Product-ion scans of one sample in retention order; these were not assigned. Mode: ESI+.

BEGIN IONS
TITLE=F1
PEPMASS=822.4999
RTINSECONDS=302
822.5101 100
804.5914 2
804.5587 4
763.4788 3
742.5911 1
723.5418 3
698.5490 3
697.5322 2
697.5170 2
694.5278 1
675.5407 2
639.4982 5
604.3504 3
604.3088 1
386.1704 5
184.0838 1
184.0730 5
END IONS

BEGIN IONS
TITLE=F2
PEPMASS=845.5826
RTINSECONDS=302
845.5810 100
827.6685 1
827.5853 2
827.5325 1
815.4976 1
787.5972 3
786.6036 2
785.5032 7
785.4475 1
758.5694 3
741.4954 1
698.5255 1
697.5517 1
697.5211 2
688.3911 1
676.5444 1
632.3276 1
455.3136 12
413.2653 8
219.1749 2
192.1424 1
184.0718 5
END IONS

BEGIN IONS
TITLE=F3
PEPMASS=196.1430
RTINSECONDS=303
196.1456 100
179.1025 7
154.9803 77
154.0964 31
151.0883 8
139.0656 8
113.9513 87
113.0723 4
112.0527 34
81.0628 5
73.0325 6
71.9463 4
69.9616 11
55.9491 5
END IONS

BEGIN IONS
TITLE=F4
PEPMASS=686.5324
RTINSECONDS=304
686.5283 34
675.5422 100
638.4505 30
514.4578 24
184.0730 28
END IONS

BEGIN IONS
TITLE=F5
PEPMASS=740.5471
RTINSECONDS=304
723.5529 7
722.5049 34
699.5356 15
698.5293 100
697.5253 75
697.4896 5
681.4844 5
681.4594 15
680.5576 11
653.4351 17
639.4580 33
638.4559 42
618.4159 8
617.4098 15
616.4200 20
519.3713 7
514.4616 20
501.3394 11
385.3028 8
350.3384 16
184.0722 30
88.1128 37
END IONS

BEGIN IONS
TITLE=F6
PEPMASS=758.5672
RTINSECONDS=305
758.5640 100
706.5204 1
700.4668 1
699.4666 1
698.5283 24
697.5363 1
675.5269 2
639.4575 5
638.4448 1
547.5166 1
520.3369 2
515.4677 2
184.0740 11
END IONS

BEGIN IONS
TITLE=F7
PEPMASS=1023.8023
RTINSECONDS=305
1023.7977 73
1005.6497 35
1005.6140 5
843.5922 8
699.5450 5
698.5394 5
697.5247 100
681.5645 5
676.5558 10
675.5417 75
638.4462 11
537.5172 6
519.4969 22
519.4731 6
518.4968 5
514.4552 9
263.2538 6
262.2602 6
184.0733 14
END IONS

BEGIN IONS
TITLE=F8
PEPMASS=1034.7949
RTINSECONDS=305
1034.7928 56
698.5317 9
697.5272 100
638.4456 16
514.4655 7
END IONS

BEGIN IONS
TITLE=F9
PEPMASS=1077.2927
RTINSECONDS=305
1077.2810 82
1056.4889 5
1036.4039 7
782.5151 7
699.5318 9
698.5308 25
697.5240 100
638.4472 12
514.4659 12
END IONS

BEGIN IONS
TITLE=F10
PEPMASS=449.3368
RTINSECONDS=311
449.3385 100
419.2432 5
350.3410 21
59.0632 73
END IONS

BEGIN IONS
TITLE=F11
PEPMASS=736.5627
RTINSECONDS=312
736.5524 46
678.5052 100
184.0726 21
END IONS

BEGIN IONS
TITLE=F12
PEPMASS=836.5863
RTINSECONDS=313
836.5903 32
778.5350 100
184.0730 12
END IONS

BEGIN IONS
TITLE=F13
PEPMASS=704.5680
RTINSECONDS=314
704.5680 100
686.5569 1
187.0800 1
186.0773 9
185.0764 11
184.0730 25
END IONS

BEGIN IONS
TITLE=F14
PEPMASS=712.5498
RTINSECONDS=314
702.5630 5
701.5549 100
664.4668 33
540.4750 18
184.0733 32
END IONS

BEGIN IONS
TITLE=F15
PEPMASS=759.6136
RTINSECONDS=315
759.6027 23
701.5582 100
184.0731 24
END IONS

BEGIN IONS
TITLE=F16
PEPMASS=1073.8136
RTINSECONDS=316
1073.8143 64
724.5446 9
723.5406 100
664.4667 14
END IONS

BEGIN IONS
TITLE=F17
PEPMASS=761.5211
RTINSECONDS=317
744.4684 4
744.4438 4
743.5521 6
731.5189 7
724.5353 4
723.5356 22
703.5659 100
702.5640 9
702.5468 7
701.9663 5
688.3917 15
664.4664 12
650.4126 5
632.3370 14
602.5135 5
540.4771 5
472.7758 5
219.1738 35
185.0745 11
184.0721 28
END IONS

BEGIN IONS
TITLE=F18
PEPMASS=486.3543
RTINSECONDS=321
469.4062 4
399.2548 6
100.1142 6
88.1133 100
END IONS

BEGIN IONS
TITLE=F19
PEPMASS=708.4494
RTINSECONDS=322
679.0005 6
649.4974 6
621.3501 59
621.3018 7
593.5457 6
593.5087 6
525.4963 5
506.5103 10
488.4786 6
280.2679 4
184.0743 19
88.1125 100
END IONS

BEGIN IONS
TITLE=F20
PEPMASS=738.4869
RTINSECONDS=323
738.4946 100
721.5256 12
721.4437 1
712.5586 1
712.5360 2
711.5535 1
708.5266 2
703.5255 2
685.5074 1
652.4645 2
639.4273 2
623.4822 2
597.4998 1
545.4915 1
528.4846 3
528.4600 1
439.2712 1
423.2820 1
281.2417 1
263.2379 1
184.0717 5
88.1133 5
END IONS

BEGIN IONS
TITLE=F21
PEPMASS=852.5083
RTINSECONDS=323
835.5453 6
835.5071 7
834.6002 68
800.5175 7
794.5729 10
794.5320 7
793.4741 6
792.5103 7
779.5471 7
779.5117 9
712.5661 4
712.5269 11
627.3931 9
575.5023 100
462.3887 9
184.0714 23
END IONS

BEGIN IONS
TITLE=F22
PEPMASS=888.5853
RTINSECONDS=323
888.5850 100
858.5074 1
857.5059 1
830.5526 14
828.5505 2
828.4642 2
811.5120 1
805.5651 5
805.5356 1
803.5676 2
803.5432 11
801.6021 1
787.5316 3
741.4574 2
711.5446 2
711.5243 1
620.4839 3
605.4264 1
550.3580 1
220.1824 1
184.0724 2
59.0634 1
END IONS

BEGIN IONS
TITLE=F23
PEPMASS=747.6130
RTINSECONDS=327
747.6019 51
689.5569 100
184.0730 31
END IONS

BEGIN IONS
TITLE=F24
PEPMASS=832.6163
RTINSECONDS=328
786.5707 4
774.5615 100
731.5392 22
687.4915 8
687.4672 5
647.4528 11
563.3562 5
184.0737 28
END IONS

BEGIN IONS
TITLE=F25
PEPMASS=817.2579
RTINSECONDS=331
817.2542 14
800.5128 4
730.5355 100
219.1726 6
184.0727 10
END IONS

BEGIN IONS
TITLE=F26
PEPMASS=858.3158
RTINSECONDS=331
858.3059 100
841.4677 2
840.6163 2
836.4576 7
827.5441 2
827.5087 5
803.5183 2
800.5572 14
776.5173 34
753.5210 6
752.5162 5
749.9956 3
730.5285 12
717.4760 3
717.4329 13
673.4586 3
624.4997 10
593.4514 6
544.3304 5
184.0717 11
100.1122 9
59.0638 4
END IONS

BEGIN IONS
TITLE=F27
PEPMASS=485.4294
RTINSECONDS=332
485.4271 100
467.2896 2
452.3497 3
418.3731 5
59.0632 33
END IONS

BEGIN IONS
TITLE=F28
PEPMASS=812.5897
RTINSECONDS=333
754.5307 100
752.5250 6
627.5241 14
184.0732 17
END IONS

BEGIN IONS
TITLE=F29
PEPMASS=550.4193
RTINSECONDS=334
550.4241 100
548.6606 1
533.4835 3
532.4135 11
507.3739 3
490.2578 3
476.3889 3
396.4186 12
378.4113 23
361.2950 1
269.2263 1
229.1840 4
173.1581 1
END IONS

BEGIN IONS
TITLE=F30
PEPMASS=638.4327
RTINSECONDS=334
638.4316 100
621.3085 28
565.2476 4
551.3273 2
509.1864 6
453.1191 2
335.1785 1
88.1131 24
88.0762 1
END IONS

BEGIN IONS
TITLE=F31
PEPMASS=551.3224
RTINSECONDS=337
551.3286 100
495.2619 64
439.2026 82
383.1401 32
327.0760 16
END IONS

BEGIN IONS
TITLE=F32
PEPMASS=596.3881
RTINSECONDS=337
596.3925 100
579.4869 10
578.4884 5
551.3312 99
495.2833 7
495.2645 32
439.2072 16
383.1406 6
237.2222 7
END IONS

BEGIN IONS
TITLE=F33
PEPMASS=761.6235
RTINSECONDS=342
703.5759 100
184.0735 24
END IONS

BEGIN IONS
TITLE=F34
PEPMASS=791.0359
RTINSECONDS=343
791.0353 23
783.5678 11
782.5672 9
781.5510 17
780.5533 50
780.5136 4
779.5401 25
778.5334 19
761.0220 8
757.5508 6
756.5845 8
756.5577 6
756.5193 8
743.4558 11
725.5424 6
720.4786 5
719.4745 4
704.5748 15
703.5756 100
666.4689 6
185.0758 5
184.0725 51
END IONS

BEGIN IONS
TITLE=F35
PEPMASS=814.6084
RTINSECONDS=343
814.6052 28
756.5533 100
184.0735 13
END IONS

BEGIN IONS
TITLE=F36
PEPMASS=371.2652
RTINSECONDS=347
371.2668 100
362.2563 22
354.1746 2
294.2260 2
294.2103 1
264.2720 25
239.1409 6
222.0207 13
184.0733 3
162.9445 23
147.0700 3
136.9312 2
118.9215 5
86.0993 1
END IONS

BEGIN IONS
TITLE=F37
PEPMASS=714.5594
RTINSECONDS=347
714.5494 47
704.5761 9
703.5758 100
666.4840 31
573.4841 17
542.4908 18
184.0736 34
END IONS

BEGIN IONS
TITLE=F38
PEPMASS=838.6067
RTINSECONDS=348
838.6026 24
780.5523 100
184.0730 12
END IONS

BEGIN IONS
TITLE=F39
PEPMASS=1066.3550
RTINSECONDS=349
1066.3435 50
726.5574 33
725.5536 70
704.5820 46
703.5749 100
667.4821 6
666.4855 10
184.0733 19
END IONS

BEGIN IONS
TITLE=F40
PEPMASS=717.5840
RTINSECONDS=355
699.5598 85
537.5070 29
536.5075 5
519.4963 27
518.4939 5
507.4971 5
265.2716 10
264.2695 11
185.0753 9
184.0738 100
END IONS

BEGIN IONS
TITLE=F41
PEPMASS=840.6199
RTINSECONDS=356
782.5704 100
184.0735 12
END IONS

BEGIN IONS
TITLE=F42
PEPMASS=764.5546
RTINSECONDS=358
623.5045 100
337.2750 8
184.0742 18
END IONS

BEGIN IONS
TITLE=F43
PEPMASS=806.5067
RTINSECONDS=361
803.9961 20
496.3399 6
185.1677 4
184.9615 5
184.0729 100
125.0002 10
86.0982 5
END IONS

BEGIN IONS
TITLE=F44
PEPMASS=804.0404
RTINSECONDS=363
784.5759 49
783.5746 100
782.5701 82
745.4813 13
621.4819 7
185.0768 9
184.0732 74
END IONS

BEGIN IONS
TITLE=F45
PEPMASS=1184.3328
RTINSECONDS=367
1184.3334 36
805.5491 12
804.5483 100
783.5721 8
782.5662 58
745.4752 8
621.4865 5
184.0731 5
END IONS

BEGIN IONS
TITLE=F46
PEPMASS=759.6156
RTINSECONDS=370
757.1525 18
497.3425 5
185.0749 40
184.9616 6
184.8565 5
184.0727 100
124.9999 12
86.0977 5
END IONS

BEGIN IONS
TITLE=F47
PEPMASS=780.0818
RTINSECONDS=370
760.5712 54
759.5692 100
758.5644 65
721.4735 24
597.4857 19
575.5033 6
185.0755 5
184.0725 46
END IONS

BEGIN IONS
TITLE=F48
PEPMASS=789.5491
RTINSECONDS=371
789.5438 100
784.5975 1
784.5649 1
782.5931 1
782.5434 2
772.5535 3
772.5073 1
761.6014 1
737.4250 1
661.4232 2
661.4088 1
648.5067 1
606.5176 1
604.5371 11
603.5388 2
599.5079 1
575.4955 1
526.3287 5
502.3315 5
502.2789 1
478.3341 7
184.0710 4
END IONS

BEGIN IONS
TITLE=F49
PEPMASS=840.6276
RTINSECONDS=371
782.5668 100
184.0725 14
END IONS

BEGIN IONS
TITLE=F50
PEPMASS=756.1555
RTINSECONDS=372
185.0782 12
184.0723 100
124.9996 6
END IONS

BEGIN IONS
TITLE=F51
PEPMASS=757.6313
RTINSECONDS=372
496.3421 5
185.0747 10
184.0737 100
END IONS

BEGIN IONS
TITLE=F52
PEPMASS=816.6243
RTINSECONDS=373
808.5844 5
758.5684 100
184.0731 15
END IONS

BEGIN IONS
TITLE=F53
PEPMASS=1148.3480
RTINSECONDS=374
1148.3375 29
781.5497 11
780.5504 100
759.5720 10
758.5657 79
721.4745 6
597.4816 6
184.0740 6
END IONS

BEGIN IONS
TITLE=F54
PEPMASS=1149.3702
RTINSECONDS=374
782.5667 44
781.5530 33
780.5494 41
760.5753 9
759.5710 36
758.5676 100
184.0732 9
END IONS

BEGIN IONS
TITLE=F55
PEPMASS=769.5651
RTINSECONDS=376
759.5748 6
758.5695 60
721.4773 9
710.4841 4
600.5010 5
597.4833 7
580.5382 40
185.0759 11
184.0731 100
END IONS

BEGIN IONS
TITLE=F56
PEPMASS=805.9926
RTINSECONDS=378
786.5928 45
785.5870 100
784.5845 56
747.4922 81
623.5013 58
601.5207 10
185.0760 5
184.0727 92
146.9816 4
END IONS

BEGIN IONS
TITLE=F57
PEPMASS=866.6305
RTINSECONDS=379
866.6302 30
808.5859 100
606.5539 7
184.0728 11
END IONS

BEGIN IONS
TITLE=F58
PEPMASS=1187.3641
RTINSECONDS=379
1187.3600 50
808.5804 8
807.5718 17
806.5671 100
785.5892 11
784.5843 71
747.4921 6
184.0726 7
END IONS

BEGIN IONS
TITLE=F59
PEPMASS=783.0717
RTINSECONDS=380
781.5530 6
780.5527 4
758.5714 6
185.0755 6
184.0732 100
END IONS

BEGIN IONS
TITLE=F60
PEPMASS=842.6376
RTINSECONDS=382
842.6334 22
784.5841 100
184.0730 12
END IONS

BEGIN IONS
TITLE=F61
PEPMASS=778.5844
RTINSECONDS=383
778.5730 100
772.5808 2
637.5181 30
579.5308 1
184.0719 16
END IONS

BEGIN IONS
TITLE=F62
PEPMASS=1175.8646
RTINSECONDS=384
1175.8524 39
809.5787 18
808.5751 26
807.5638 6
806.5636 16
794.5485 8
785.5924 48
784.5801 100
782.5743 7
781.5427 6
780.5525 5
767.5814 9
766.5726 15
759.5679 14
758.5634 24
184.0732 14
END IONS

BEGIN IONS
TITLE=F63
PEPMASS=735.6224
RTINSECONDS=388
733.2270 6
185.0764 35
184.0730 100
124.9999 4
END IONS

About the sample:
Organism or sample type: Homo sapiens
Clinical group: healthy control
Material: plasma
Method: reversed-phase LC-MS, positive mode, QTOF
Treatment: peak exercise
Data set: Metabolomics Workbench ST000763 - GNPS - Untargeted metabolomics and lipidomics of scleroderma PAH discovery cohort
